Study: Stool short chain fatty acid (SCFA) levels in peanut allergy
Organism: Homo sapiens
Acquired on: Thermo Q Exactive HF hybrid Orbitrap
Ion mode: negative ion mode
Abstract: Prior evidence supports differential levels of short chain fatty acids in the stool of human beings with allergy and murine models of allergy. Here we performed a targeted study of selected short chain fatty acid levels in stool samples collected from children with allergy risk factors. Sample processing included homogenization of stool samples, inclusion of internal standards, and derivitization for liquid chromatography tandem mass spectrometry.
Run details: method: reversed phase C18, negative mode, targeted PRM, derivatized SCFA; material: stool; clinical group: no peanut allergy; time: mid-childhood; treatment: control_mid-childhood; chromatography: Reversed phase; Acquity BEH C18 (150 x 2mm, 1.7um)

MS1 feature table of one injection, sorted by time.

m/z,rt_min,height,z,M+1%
152.0014,6.23,1.5e4,-,-
205.0839,6.23,2.3e4,-,-
191.9311,6.23,1.8e4,-,-
247.9237,6.23,1.6e4,-,-
167.8359,6.23,1.6e4,-,-
212.9825,6.24,1.6e4,-,-
163.8965,6.24,1.3e4,-,-
251.0898,6.24,1.6e4,-,-
351.1327,6.24,1.5e4,-,-
212.9789,6.25,3.5e4,-,-
204.9343,6.25,1.7e4,-,-
300.9023,6.25,1.6e4,-,-
209.9265,6.25,1.5e4,-,-
313.1169,6.25,2.7e4,-,-
230.0783,6.25,2.3e4,-,-
295.1058,6.25,2.2e4,-,-
255.0735,6.25,2.2e4,-,-
187.0812,6.25,2.0e4,-,-
265.1056,6.25,1.8e4,-,-
154.9228,6.26,1.6e4,-,-
257.8192,6.26,2.5e4,-,-
160.8918,6.26,1.5e4,-,-
235.9443,6.27,3.2e4,-,-
266.8826,6.27,2.3e4,-,-
197.0827,6.28,2.4e4,-,-
275.1265,6.28,2.3e4,-,-
304.1165,6.28,2.3e4,-,-
156.0769,6.28,2.3e4,-,-
308.1267,6.28,2.2e4,-,-
195.0671,6.28,2.1e4,-,-
327.1325,6.28,2.0e4,-,-
214.1095,6.28,1.9e4,-,-
173.0654,6.28,1.8e4,-,-
255.1100,6.28,1.8e4,-,-
202.1093,6.28,1.8e4,-,-
215.0779,6.28,1.6e4,-,-
174.0302,6.28,3.5e4,-,-
180.0519,6.28,2.4e4,-,-
282.0845,6.28,2.2e4,-,-
249.1105,6.28,2.1e4,-,-
187.0386,6.28,1.7e4,-,-
162.0188,6.28,1.7e4,-,-
257.0894,6.28,1.6e4,-,-
353.1471,6.28,4.0e4,-,-
156.0307,6.28,2.3e4,-,-
161.0542,6.28,2.2e4,-,-
332.1115,6.28,2.0e4,-,-
185.0675,6.28,2.0e4,-,-
296.1001,6.28,1.9e4,-,-
355.1276,6.28,1.9e4,-,-
342.1321,6.28,1.9e4,-,-
217.0919,6.28,1.8e4,-,-
244.1203,6.28,1.8e4,-,-
307.1055,6.29,2.3e4,-,-
308.1001,6.29,2.2e4,-,-
227.0936,6.29,2.1e4,-,-
265.9106,6.30,1.7e4,-,-
190.8879,6.31,1.3e4,-,-
328.9038,6.31,1.3e4,-,-
234.9116,6.32,1.5e4,-,-
268.0843,6.32,1.7e4,-,-
226.1095,6.32,1.4e4,-,-
197.0576,6.32,1.3e4,-,-
419.0128,6.32,2.3e4,-,-
217.9615,6.32,1.4e4,-,-
340.1165,6.33,2.1e4,-,-
209.1040,6.33,2.1e4,-,-
255.0735,6.33,1.9e4,-,-
323.1105,6.33,1.8e4,-,-
160.8918,6.33,1.6e4,-,-
195.0671,6.33,1.4e4,-,-
163.9074,6.33,2.4e4,-,-
154.0136,6.33,1.8e4,-,-
297.1218,6.33,1.8e4,-,-
191.9306,6.33,1.7e4,-,-
279.1105,6.33,1.5e4,-,-
226.9273,6.34,1.7e4,-,-
242.0786,6.34,1.9e4,-,-
197.0464,6.34,1.5e4,-,-
150.9459,6.35,2.1e4,-,-
229.9370,6.35,1.5e4,-,-
389.1017,6.35,1.9e4,-,-
216.8299,6.35,1.5e4,-,-
248.8870,6.36,1.9e4,-,-
268.8798,6.36,1.7e4,-,-
299.0900,6.37,2.5e4,-,-
241.0499,6.37,2.5e4,-,-
261.0994,6.37,2.1e4,-,-
294.1211,6.37,2.0e4,-,-
238.0580,6.37,1.9e4,-,-
277.0943,6.37,1.6e4,-,-
156.0770,6.38,2.0e4,-,-
172.0720,6.38,2.0e4,-,-
214.1095,6.38,2.0e4,-,-
215.0338,6.38,1.9e4,-,-
199.0835,6.38,1.8e4,-,-
171.9571,6.38,1.7e4,-,-
249.0741,6.38,1.6e4,-,-
344.1115,6.38,1.5e4,-,-
250.0845,6.38,1.4e4,-,-
286.0948,6.38,2.4e4,-,-
180.0601,6.38,2.3e4,-,-
295.0950,6.38,2.0e4,-,-
276.0741,6.38,2.0e4,-,-
163.0256,6.38,2.0e4,-,-
273.0742,6.38,2.0e4,-,-
265.1056,6.38,1.9e4,-,-
306.1210,6.38,1.9e4,-,-
249.0894,6.38,1.9e4,-,-
152.0014,6.38,1.8e4,-,-
188.0673,6.38,1.8e4,-,-
296.1002,6.38,1.8e4,-,-
259.0838,6.38,1.7e4,-,-
197.0577,6.38,1.7e4,-,-
355.1276,6.38,1.7e4,-,-
228.0625,6.38,1.6e4,-,-
249.0631,6.38,1.6e4,-,-
308.1001,6.39,2.1e4,-,-
224.0576,6.39,1.7e4,-,-
265.9107,6.39,1.7e4,-,-
154.9227,6.39,1.3e4,-,-
257.8192,6.39,2.1e4,-,-
216.8297,6.39,1.5e4,-,-
182.9212,6.40,2.1e4,-,-
206.0759,6.40,1.8e4,-,-
225.0780,6.40,1.8e4,-,-
245.1043,6.40,1.6e4,-,-
191.9302,6.40,2.3e4,-,-
268.8798,6.41,1.5e4,-,-
225.0550,6.41,1.8e4,-,-
337.1171,6.41,1.8e4,-,-
321.1219,6.41,1.8e4,-,-
297.1218,6.41,1.8e4,-,-
279.0848,6.41,1.7e4,-,-
167.8359,6.42,1.7e4,-,-
205.8667,6.43,1.7e4,-,-
289.9368,6.44,1.7e4,-,-
228.9633,6.44,1.6e4,-,-
204.9342,6.44,1.5e4,-,-
266.8826,6.44,1.5e4,-,-
209.9350,6.44,1.3e4,-,-
300.9023,6.44,1.4e4,-,-
228.0990,6.45,2.0e4,-,-
340.1165,6.45,1.8e4,-,-
213.0544,6.45,1.6e4,-,-
187.9282,6.45,1.5e4,-,-
210.0630,6.45,1.5e4,-,-
163.0253,6.45,2.1e4,-,-
296.0902,6.45,1.8e4,-,-
206.0759,6.46,2.7e4,-,-
283.1057,6.46,2.2e4,-,-
254.0792,6.46,2.0e4,-,-
251.0899,6.46,1.9e4,-,-
174.0499,6.46,1.8e4,-,-
173.0655,6.46,1.5e4,-,-
278.1161,6.46,1.7e4,-,-
208.0625,6.46,1.6e4,-,-
242.0789,6.47,2.4e4,-,-
217.0920,6.47,2.1e4,-,-
351.1326,6.47,2.1e4,-,-
249.1105,6.47,2.0e4,-,-
241.0730,6.47,2.0e4,-,-
228.0524,6.47,1.9e4,-,-
260.0901,6.47,1.9e4,-,-
290.1010,6.47,1.8e4,-,-
251.1150,6.47,1.7e4,-,-
313.1170,6.47,2.4e4,-,-
237.9302,6.47,2.4e4,-,-
279.1103,6.47,2.1e4,-,-
186.0436,6.47,1.9e4,-,-
284.1414,6.48,2.9e4,-,-
262.9118,6.49,2.3e4,-,-
191.9306,6.49,2.0e4,-,-
167.8359,6.49,2.1e4,-,-
190.8879,6.49,1.6e4,-,-
247.9237,6.49,1.5e4,-,-
266.8827,6.49,1.4e4,-,-
154.9228,6.49,1.2e4,-,-
190.0140,6.50,1.2e4,-,-
283.1057,6.51,2.2e4,-,-
245.1043,6.51,2.0e4,-,-
291.0850,6.51,2.0e4,-,-
251.9953,6.51,1.6e4,-,-
271.1315,6.51,1.5e4,-,-
187.0727,6.51,3.3e4,-,-
227.0936,6.51,2.5e4,-,-
326.1373,6.51,2.0e4,-,-
306.1211,6.51,2.0e4,-,-
295.1059,6.51,2.0e4,-,-
276.0740,6.51,1.8e4,-,-
323.1375,6.51,1.6e4,-,-
232.1203,6.51,1.5e4,-,-
294.8703,6.51,1.5e4,-,-
199.8990,6.52,2.2e4,-,-
202.1094,6.52,1.9e4,-,-
215.0338,6.52,1.9e4,-,-
296.1001,6.52,1.7e4,-,-
182.0928,6.52,1.7e4,-,-
194.0759,6.52,2.4e4,-,-
171.0402,6.52,2.3e4,-,-
156.0308,6.52,2.2e4,-,-
249.0895,6.52,1.5e4,-,-
205.8667,6.53,1.9e4,-,-
182.9211,6.53,2.1e4,-,-
211.0469,6.54,1.8e4,-,-
249.0741,6.54,1.6e4,-,-
219.0996,6.55,2.8e4,-,-
330.1322,6.55,2.5e4,-,-
326.1373,6.55,2.3e4,-,-
251.0898,6.55,2.2e4,-,-
296.0902,6.55,2.0e4,-,-
266.0786,6.55,2.0e4,-,-
295.0950,6.55,2.0e4,-,-
254.0792,6.55,2.0e4,-,-
260.0902,6.55,1.9e4,-,-
279.0849,6.55,1.8e4,-,-
197.0464,6.55,1.8e4,-,-
178.0251,6.55,1.7e4,-,-
171.9571,6.55,1.7e4,-,-
259.0838,6.55,1.5e4,-,-
249.0631,6.55,1.5e4,-,-
175.0982,6.55,1.5e4,-,-
310.1163,6.55,1.4e4,-,-
224.0576,6.55,2.0e4,-,-
344.1115,6.55,1.5e4,-,-
156.9746,6.56,2.0e4,-,-
176.9596,6.56,1.8e4,-,-
245.1043,6.56,1.6e4,-,-
215.0769,6.56,1.3e4,-,-
174.8864,6.57,2.1e4,-,-
216.9368,6.57,1.6e4,-,-
227.9665,6.57,1.4e4,-,-
217.0920,6.57,1.7e4,-,-
199.0468,6.58,1.7e4,-,-
289.9368,6.58,1.4e4,-,-
154.9227,6.58,1.2e4,-,-
255.8221,6.59,2.4e4,-,-
306.1211,6.60,2.1e4,-,-
290.1261,6.60,2.0e4,-,-
283.1315,6.60,2.0e4,-,-
241.0499,6.61,2.1e4,-,-
199.0388,6.61,2.1e4,-,-
244.1203,6.61,1.9e4,-,-
187.0386,6.61,1.7e4,-,-
159.9809,6.61,1.6e4,-,-
174.0302,6.61,3.3e4,-,-
313.1058,6.61,2.7e4,-,-
261.0994,6.61,2.4e4,-,-
340.1165,6.61,2.4e4,-,-
288.1217,6.61,2.4e4,-,-
172.0720,6.61,2.3e4,-,-
304.1054,6.61,2.3e4,-,-
283.1059,6.61,2.3e4,-,-
299.0900,6.61,2.3e4,-,-
279.1001,6.61,2.3e4,-,-
263.0788,6.61,2.2e4,-,-
327.1326,6.61,2.1e4,-,-
268.0843,6.61,2.1e4,-,-
254.0793,6.61,2.1e4,-,-
173.0655,6.61,2.0e4,-,-
294.1211,6.61,2.0e4,-,-
265.1057,6.61,2.0e4,-,-
295.0951,6.61,1.9e4,-,-
297.1219,6.61,1.9e4,-,-
210.0629,6.61,1.9e4,-,-
291.0849,6.61,1.9e4,-,-
321.1218,6.61,1.8e4,-,-
279.0848,6.61,1.8e4,-,-
186.0436,6.61,1.8e4,-,-
241.0730,6.61,1.8e4,-,-
306.1111,6.61,1.7e4,-,-
255.0736,6.61,1.7e4,-,-
355.1276,6.61,1.7e4,-,-
171.0305,6.62,2.5e4,-,-
286.0948,6.62,2.4e4,-,-
161.0550,6.62,2.2e4,-,-
185.0675,6.62,2.2e4,-,-
304.1165,6.62,2.1e4,-,-
195.0671,6.62,2.1e4,-,-
225.0550,6.62,2.0e4,-,-
308.1001,6.62,1.8e4,-,-
156.0770,6.62,1.7e4,-,-
254.1161,6.62,1.6e4,-,-
332.1116,6.62,1.6e4,-,-
156.0308,6.62,1.5e4,-,-
211.0469,6.62,1.6e4,-,-
300.9023,6.62,1.6e4,-,-
342.1322,6.62,2.4e4,-,-
197.0578,6.62,2.1e4,-,-
212.9826,6.62,2.0e4,-,-
322.1060,6.62,1.8e4,-,-
156.9746,6.63,1.7e4,-,-
162.0189,6.63,1.3e4,-,-
307.8562,6.63,2.2e4,-,-
246.8864,6.63,1.7e4,-,-
228.9634,6.63,1.5e4,-,-
226.9946,6.63,1.5e4,-,-
249.0631,6.63,1.3e4,-,-
264.0628,6.64,4.2e4,-,-
224.0576,6.65,1.9e4,-,-
190.8878,6.65,1.7e4,-,-
160.8919,6.65,1.4e4,-,-
275.9061,6.65,1.4e4,-,-
180.0601,6.66,2.4e4,-,-
249.1105,6.66,2.2e4,-,-
277.0944,6.66,2.0e4,-,-
163.0254,6.66,1.9e4,-,-
241.0498,6.66,1.8e4,-,-
174.0495,6.66,1.8e4,-,-
340.1165,6.66,1.8e4,-,-
156.9746,6.66,1.6e4,-,-
233.0871,6.66,1.5e4,-,-
232.1203,6.66,1.5e4,-,-
228.0523,6.67,1.9e4,-,-
152.0014,6.67,1.4e4,-,-
294.8703,6.67,1.4e4,-,-
204.9342,6.67,1.8e4,-,-
191.9298,6.67,1.6e4,-,-
261.8511,6.68,2.2e4,-,-
174.8865,6.68,2.2e4,-,-
247.9237,6.68,1.9e4,-,-
234.9116,6.68,1.8e4,-,-
191.9303,6.68,1.7e4,-,-
352.8538,6.69,3.3e4,-,-
254.0793,6.70,1.7e4,-,-
261.0741,6.70,1.6e4,-,-
238.0580,6.70,1.5e4,-,-
225.0780,6.70,1.4e4,-,-
307.1061,6.70,1.4e4,-,-
251.9953,6.70,1.4e4,-,-
276.0740,6.71,1.8e4,-,-
331.1162,6.71,1.8e4,-,-
186.0436,6.71,1.4e4,-,-
268.8798,6.71,1.8e4,-,-
199.0829,6.71,1.2e4,-,-
353.8962,6.71,2.5e4,-,-
170.8701,6.71,1.5e4,-,-
238.9315,6.72,2.9e4,-,-
255.8221,6.72,2.8e4,-,-
167.8359,6.72,2.1e4,-,-
378.9187,6.72,1.8e4,-,-
191.9307,6.72,1.7e4,-,-
266.0786,6.72,1.7e4,-,-
241.8919,6.72,1.7e4,-,-
299.0900,6.72,1.8e4,-,-
304.1054,6.72,1.8e4,-,-
172.0719,6.72,1.7e4,-,-
182.0928,6.72,1.7e4,-,-
174.0495,6.72,1.4e4,-,-
169.8327,6.73,2.1e4,-,-
342.1321,6.73,2.1e4,-,-
163.9405,6.73,1.8e4,-,-
171.0305,6.73,1.8e4,-,-
244.1203,6.73,1.7e4,-,-
156.0307,6.73,1.5e4,-,-
295.0949,6.73,1.5e4,-,-
248.8999,6.73,1.5e4,-,-
163.8965,6.73,1.5e4,-,-
228.9633,6.73,1.5e4,-,-
209.9350,6.73,1.4e4,-,-
229.9369,6.73,1.4e4,-,-
249.0740,6.73,1.3e4,-,-
151.0140,6.73,1.3e4,-,-
176.9596,6.74,1.8e4,-,-
266.8827,6.74,1.7e4,-,-
300.9023,6.74,1.6e4,-,-
248.8871,6.75,1.8e4,-,-
328.9040,6.75,1.5e4,-,-
184.0358,6.75,1.5e4,-,-
204.9341,6.75,1.5e4,-,-
187.9283,6.75,1.2e4,-,-
191.9310,6.76,1.7e4,-,-
226.9273,6.76,1.4e4,-,-
216.9369,6.76,1.9e4,-,-
289.9369,6.76,1.7e4,-,-
162.0188,6.76,1.6e4,-,-
171.9571,6.77,1.6e4,-,-
271.1315,6.77,1.2e4,-,-
241.8919,6.77,1.6e4,-,-
161.0559,6.77,1.4e4,-,-
230.0783,6.78,1.9e4,-,-
269.0894,6.78,1.8e4,-,-
224.0575,6.78,1.7e4,-,-
251.9952,6.78,1.4e4,-,-
217.0495,6.78,1.3e4,-,-
241.0499,6.79,2.4e4,-,-
205.0839,6.79,2.1e4,-,-
291.0849,6.79,1.8e4,-,-
254.1160,6.79,1.8e4,-,-
265.1056,6.79,1.6e4,-,-
211.0467,6.79,1.9e4,-,-
299.0900,6.80,2.5e4,-,-
183.0881,6.80,2.4e4,-,-
263.0788,6.80,2.1e4,-,-
321.1219,6.80,2.1e4,-,-
331.1163,6.80,2.1e4,-,-
172.0719,6.80,1.8e4,-,-
197.0578,6.80,1.8e4,-,-
306.1110,6.80,1.8e4,-,-
278.1260,6.80,1.8e4,-,-
